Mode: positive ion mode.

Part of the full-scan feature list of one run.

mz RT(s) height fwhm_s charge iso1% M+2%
165.977 559 5.1e0 9 - - -
242.278 559 4.7e0 10 - - -
241.880 560 1.5e1 12 - - -
130.966 561 1.0e1 22 - - -
178.991 562 1.8e1 36 - - -
108.962 562 1.7e1 80 - - -
297.085 562 1.6e1 8 - - -
124.958 562 1.5e1 14 - - -
250.868 562 1.4e1 15 - - -
202.422 562 5.1e0 10 - - -
111.971 563 7.1e0 10 - - -
103.958 563 5.4e0 9 - - -
149.023 563 5.1e0 8 - - -
112.958 564 1.7e1 9 - - -
265.900 564 7.8e0 8 - - -
118.964 564 6.1e0 7 - - -
114.077 564 5.1e0 7 - - -
109.969 565 1.4e1 38 - - -
119.958 565 1.2e1 11 - - -
113.014 566 6.1e0 13 - - -
241.889 567 1.4e1 9 - - -
245.881 567 1.3e1 12 - - -
102.009 567 4.1e0 9 - - -
258.902 568 1.1e1 5 - - -
313.901 569 1.1e1 7 - - -
252.859 569 1.0e1 11 - - -
284.909 569 8.1e0 7 - - -
183.924 570 1.2e1 7 - - -
121.957 571 4.1e0 13 - - -
135.972 572 1.9e1 23 - - -
144.966 572 1.0e1 9 - - -
100.450 572 4.1e0 9 - - -
179.065 573 5.1e0 7 - - -
184.918 574 1.2e1 6 - - -
153.124 574 9.2e0 17 - - -
103.967 574 6.1e0 10 - - -
124.961 575 1.2e1 9 - - -
110.975 575 8.2e0 20 - - -
116.975 575 7.1e0 9 - - -
297.083 576 1.4e1 20 - - -
102.099 576 7.1e0 6 - - -
155.005 577 9.1e0 9 - - -
128.032 577 6.7e0 8 - - -
149.942 580 1.2e1 8 - - -
103.961 580 9.1e0 7 - - -
200.972 580 3.0e0 7 - - -
158.003 581 1.3e1 13 - - -
181.930 581 1.2e1 7 - - -
142.989 582 2.2e1 10 - - -
101.072 582 1.2e1 9 - - -
283.853 582 8.1e0 6 - - -
109.512 582 6.1e0 5 - - -
111.978 583 6.1e0 7 - - -
223.985 585 8.1e0 10 - - -
124.957 585 8.1e0 11 - - -
100.421 585 4.1e0 6 - - -
178.994 586 1.8e1 9 - - -
102.512 586 1.2e1 6 - - -
130.966 586 9.1e0 27 - - -
110.013 586 4.1e0 15 - - -
113.014 586 4.1e0 8 - - -
147.931 587 1.5e1 7 - - -
153.126 587 1.0e1 5 - - -
183.923 588 8.1e0 6 - - -
102.507 589 1.4e1 17 - - -
112.517 589 5.1e0 13 - - -
114.962 590 2.1e1 14 - - -
161.971 590 8.1e0 4 - - -
208.941 590 6.1e0 9 - - -
109.515 590 4.5e0 8 - - -
100.750 591 4.2e0 6 - - -
156.972 592 1.1e1 6 - - -
209.195 592 8.5e0 10 - - -
178.990 593 1.7e1 9 - - -
256.861 593 5.1e0 8 - - -
250.861 594 1.2e1 15 - - -
181.927 594 1.2e1 12 - - -
109.968 594 1.2e1 6 - - -
147.945 595 1.8e1 7 - - -
260.884 595 9.1e0 9 - - -
391.289 595 9.1e0 8 - - -
241.885 597 1.8e1 9 - - -
146.954 597 1.1e1 7 - - -
185.923 598 1.5e1 5 - - -
185.993 598 1.3e1 7 - - -
183.929 598 1.2e1 8 - - -
243.890 599 2.1e1 5 - - -
158.004 599 1.5e1 14 - - -
179.070 599 5.1e0 9 - - -
252.863 600 8.6e0 15 - - -
109.971 601 1.5e1 35 - - -
189.927 602 1.6e1 7 - - -
245.882 603 1.5e1 8 - - -
109.102 603 6.0e0 5 - - -
111.522 604 1.3e1 6 - - -
100.361 604 6.1e0 9 - - -
241.890 605 1.7e1 9 - - -
318.309 605 9.1e0 9 - - -
295.882 605 8.5e0 8 - - -
333.283 606 1.0e1 11 - - -
211.432 606 8.1e0 9 - - -
149.991 606 5.1e0 8 - - -
136.118 607 9.1e0 10 - - -
135.970 608 2.1e1 56 - - -
187.928 609 2.0e1 5 - - -
153.130 609 1.7e1 21 - - -
417.178 609 1.6e1 11 - - -
298.243 609 8.1e0 8 - - -
121.960 609 6.1e0 9 - - -
108.909 609 5.1e0 13 - - -
178.992 610 1.4e1 13 - - -
102.504 610 8.0e0 7 - - -
153.126 611 1.9e1 8 - - -
149.132 611 1.4e1 15 - - -
119.958 611 1.3e1 10 - - -
189.931 611 1.0e1 8 - - -
101.097 612 6.1e0 9 - - -
151.097 614 1.6e1 8 - - -
184.924 614 1.5e1 17 - - -
107.083 614 1.3e1 7 - - -
102.508 616 1.2e1 14 - - -
102.009 616 8.1e0 6 - - -
119.963 617 1.2e1 5 - - -
109.512 617 5.1e0 10 - - -
163.969 617 3.0e0 7 - - -
144.966 618 1.5e1 8 - - -
183.923 618 1.2e1 7 - - -
298.856 618 9.1e0 5 - - -
250.862 618 7.9e0 8 - - -
245.883 619 1.5e1 7 - - -
112.961 619 1.2e1 5 - - -
306.889 619 9.1e0 8 - - -
107.087 620 5.1e0 8 - - -
373.161 621 4.1e0 10 - - -
153.956 622 1.3e1 10 - - -
181.927 622 1.1e1 9 - - -
211.434 622 7.1e0 7 - - -
159.968 623 1.1e1 6 - - -
341.271 624 1.0e1 7 - - -
111.524 624 8.7e0 10 - - -
128.951 625 1.3e1 30 - - -
223.987 626 1.2e1 12 - - -
313.911 626 1.2e1 10 - - -
293.885 626 9.1e0 7 - - -
112.516 626 5.1e0 22 - - -
100.209 626 4.7e0 8 - - -
186.948 628 2.0e1 8 - - -
101.072 628 1.6e1 13 - - -
178.993 628 1.4e1 11 - - -
108.515 628 1.1e1 6 - - -
184.924 630 1.8e1 14 - - -
130.967 630 1.0e1 5 - - -
368.294 630 1.0e1 9 - - -
181.126 631 1.0e1 7 - - -
298.081 631 5.1e0 13 - - -
153.964 632 1.0e1 8 - - -
183.921 633 1.0e1 15 - - -
114.962 634 2.1e1 14 - - -
156.991 634 1.2e1 11 - - -
195.995 634 5.1e0 15 - - -
125.965 635 1.7e1 14 - - -
174.958 635 4.1e0 12 - - -
142.993 636 2.2e1 26 - - -
181.924 637 1.8e1 11 - - -
211.433 637 9.1e0 7 - - -
111.968 637 8.1e0 20 - - -
109.512 637 6.1e0 4 - - -
106.909 637 6.1e0 9 - - -
100.645 637 5.1e0 7 - - -
391.281 638 1.0e1 12 - - -
113.013 638 6.1e0 7 - - -
116.965 639 1.0e1 15 - - -
184.930 641 1.5e1 16 - - -
119.961 641 1.5e1 7 - - -
118.963 641 8.1e0 7 - - -
154.969 642 1.7e1 11 - - -
100.209 642 5.1e0 9 - - -
135.974 643 1.9e1 16 - - -
241.886 643 1.6e1 8 - - -
101.074 643 1.6e1 7 - - -
109.970 643 1.4e1 14 - - -
299.076 643 3.0e0 9 - - -
172.992 643 3.0e0 4 - - -
245.886 644 1.6e1 18 - - -
189.932 644 1.3e1 6 - - -
124.963 644 8.9e0 9 - - -
391.288 645 1.2e1 9 - - -
102.507 645 1.2e1 32 - - -
178.995 646 9.9e0 7 - - -
158.003 646 9.1e0 21 - - -
126.970 646 7.1e0 7 - - -
185.925 647 2.0e1 18 - - -
130.969 647 6.1e0 8 - - -
103.962 648 9.1e0 16 - - -
133.934 648 5.1e0 8 - - -
308.884 648 5.1e0 7 - - -
128.025 648 3.0e0 8 - - -
108.514 649 1.4e1 11 - - -
111.522 649 1.2e1 11 - - -
295.888 649 1.1e1 18 - - -
181.928 650 1.2e1 14 - - -
159.968 650 9.1e0 10 - - -
211.431 650 6.1e0 11 - - -
272.881 651 9.1e0 6 - - -
183.969 651 5.1e0 12 - - -
155.970 652 8.1e0 7 - - -
189.928 652 7.1e0 7 - - -
153.958 653 1.5e1 12 - - -
101.071 653 1.5e1 17 - - -
154.964 654 2.0e1 6 - - -
178.994 654 1.8e1 16 - - -
108.516 654 1.4e1 19 - - -
111.519 654 8.1e0 15 - - -
211.931 654 6.1e0 8 - - -
102.007 654 6.1e0 15 - - -
116.972 655 1.0e1 8 - - -
223.063 655 7.1e0 13 - - -
124.962 656 1.3e1 9 - - -
262.898 656 7.1e0 6 - - -
250.857 657 1.4e1 7 - - -
161.972 657 7.1e0 15 - - -
284.906 658 7.1e0 13 - - -
128.030 658 6.1e0 7 - - -
101.257 658 4.1e0 10 - - -
202.428 658 3.5e0 6 - - -
130.968 659 6.1e0 7 - - -
285.914 661 7.1e0 6 - - -
109.969 661 7.1e0 5 - - -
303.872 661 6.1e0 6 - - -
149.932 662 1.6e1 10 - - -
114.952 662 7.5e0 6 - - -
112.963 662 4.1e0 5 - - -
106.519 662 3.0e0 17 - - -
125.965 664 1.6e1 21 - - -
281.053 664 1.1e1 8 - - -
189.928 664 1.0e1 7 - - -
114.970 664 9.1e0 4 - - -
102.508 667 1.8e1 13 - - -
128.033 668 7.6e0 5 - - -
153.960 669 1.4e1 16 - - -
118.961 669 6.1e0 8 - - -
122.968 669 4.1e0 10 - - -
128.953 670 1.0e1 5 - - -
397.376 670 9.1e0 8 - - -
268.892 670 6.1e0 10 - - -
158.003 671 9.1e0 7 - - -
109.512 671 5.1e0 9 - - -
185.926 672 1.5e1 20 - - -
114.963 672 1.4e1 7 - - -
178.991 672 1.1e1 10 - - -
126.965 672 5.1e0 6 - - -
293.883 673 1.2e1 12 - - -
105.963 673 3.0e0 11 - - -
108.518 674 1.3e1 26 - - -
397.376 674 9.1e0 8 - - -
110.977 674 8.1e0 8 - - -
183.926 675 1.2e1 5 - - -
202.426 675 7.1e0 13 - - -
211.434 675 6.1e0 11 - - -
102.963 675 5.1e0 11 - - -
119.963 676 1.2e1 17 - - -
153.129 676 1.1e1 35 - - -
181.931 676 1.0e1 8 - - -
100.639 676 3.0e0 11 - - -
184.928 677 1.6e1 15 - - -
100.449 677 1.0e1 6 - - -
109.968 678 1.1e1 9 - - -
108.962 678 9.1e0 19 - - -
161.966 678 7.1e0 7 - - -
100.204 678 5.1e0 8 - - -
155.965 680 7.1e0 13 - - -
185.986 680 6.1e0 12 - - -
105.963 680 3.0e0 11 - - -
186.923 681 1.1e1 13 - - -
102.087 681 8.1e0 6 - - -
281.054 681 6.1e0 7 - - -
135.971 682 1.4e1 10 - - -
189.932 682 9.1e0 5 - - -
153.956 683 1.1e1 9 - - -
181.926 684 1.4e1 18 - - -
102.009 684 8.1e0 8 - - -
103.969 684 5.1e0 8 - - -
100.416 684 5.0e0 8 - - -
293.891 685 1.3e1 8 - - -
101.073 688 1.7e1 28 - - -
109.969 688 9.1e0 3 - - -
161.970 688 6.1e0 10 - - -
111.970 688 6.1e0 8 - - -
118.962 688 5.1e0 7 - - -
112.959 689 1.1e1 8 - - -
103.959 689 5.1e0 9 - - -
154.965 690 1.5e1 12 - - -
106.910 690 6.1e0 19 - - -
149.932 691 9.1e0 15 - - -
128.033 691 7.1e0 13 - - -
297.086 692 9.1e0 10 - - -
223.988 692 9.1e0 22 - - -
100.392 692 7.1e0 9 - - -
109.512 692 7.1e0 8 - - -
184.927 693 1.4e1 19 - - -
186.920 694 7.1e0 6 - - -
108.965 694 7.1e0 9 - - -
187.927 695 2.1e1 26 - - -
103.964 695 9.1e0 7 - - -
250.867 696 1.4e1 6 - - -
154.968 697 1.7e1 10 - - -
126.966 697 4.1e0 4 - - -
245.882 698 2.1e1 19 - - -
241.887 698 1.6e1 37 - - -
171.144 699 7.1e0 7 - - -
202.421 699 3.0e0 9 - - -
119.957 700 9.1e0 20 - - -
109.513 700 8.1e0 12 - - -
146.960 700 8.1e0 9 - - -
135.975 701 1.9e1 10 - - -
170.100 701 4.1e0 7 - - -
149.939 702 1.5e1 14 - - -
108.515 702 1.4e1 20 - - -
149.025 704 8.1e0 5 - - -
102.092 704 6.1e0 16 - - -
112.520 704 5.1e0 5 - - -
108.964 705 9.1e0 11 - - -
112.959 705 9.1e0 15 - - -
201.982 705 5.1e0 6 - - -
111.519 706 1.2e1 14 - - -
110.983 706 7.4e0 6 - - -
111.973 706 6.1e0 11 - - -
187.920 707 1.4e1 9 - - -
184.922 707 1.4e1 9 - - -
153.960 708 1.2e1 6 - - -
100.228 708 9.1e0 8 - - -
211.427 708 7.1e0 19 - - -
660.499 709 1.1e1 5 - - -
299.890 709 3.0e0 11 - - -
185.988 710 6.1e0 11 - - -
110.976 711 8.1e0 7 - - -
102.009 711 4.1e0 26 - - -
130.965 711 4.1e0 10 - - -
391.293 712 1.4e1 9 - - -
128.954 712 8.1e0 21 - - -
630.474 713 5.1e0 8 - - -
274.869 714 4.4e0 7 - - -
100.383 715 5.1e0 8 - - -
765.610 715 3.0e0 9 - - -
102.095 716 8.1e0 11 - - -
163.964 716 3.0e0 8 - - -
661.491 716 3.0e0 10 - - -
137.965 719 1.9e1 33 - - -
116.960 719 1.0e1 6 - - -
149.024 719 6.7e0 6 - - -
186.923 720 9.1e0 13 - - -
484.383 721 1.9e1 6 - - -
396.327 721 1.9e1 11 - - -
282.285 721 9.8e0 8 - - -
314.910 721 4.1e0 10 - - -
542.425 722 7.1e0 6 - - -
113.017 722 7.1e0 14 - - -
154.969 723 2.1e1 33 - - -
223.065 723 5.3e0 7 - - -
146.958 723 5.1e0 7 - - -
101.478 723 5.1e0 9 - - -
441.794 723 4.1e0 4 - - -
100.394 724 6.1e0 8 - - -
153.958 725 1.2e1 11 - - -
108.518 725 1.1e1 17 - - -
100.960 726 1.7e1 34 - - -
109.969 726 1.2e1 9 - - -
284.909 726 1.0e1 6 - - -
116.968 726 9.2e0 5 - - -
153.133 726 8.1e0 5 - - -
313.905 727 1.2e1 6 - - -
297.082 727 1.1e1 7 - - -
277.180 727 8.1e0 10 - - -
100.282 727 3.0e0 7 - - -
149.940 728 1.5e1 12 - - -
119.962 728 9.9e0 12 - - -
149.026 728 7.1e0 8 - - -
178.988 728 6.1e0 12 - - -
110.979 729 6.1e0 10 - - -
106.909 729 4.1e0 5 - - -
172.988 729 4.1e0 10 - - -
158.965 731 1.9e1 23 - - -
141.989 731 1.9e1 8 - - -
161.968 731 9.0e0 13 - - -
155.971 731 5.1e0 16 - - -
265.900 731 5.1e0 9 - - -
245.882 733 1.6e1 8 - - -
125.964 733 1.2e1 6 - - -
158.000 733 6.3e0 10 - - -
498.395 733 4.1e0 20 - - -
142.988 734 1.8e1 9 - - -
267.898 735 9.1e0 7 - - -
119.958 736 1.6e1 16 - - -
146.959 736 8.1e0 10 - - -
102.011 736 7.8e0 10 - - -
313.905 737 9.1e0 8 - - -
153.129 738 1.1e1 19 - - -
100.334 738 5.1e0 9 - - -
102.128 738 5.1e0 9 - - -
250.864 739 1.6e1 17 - - -
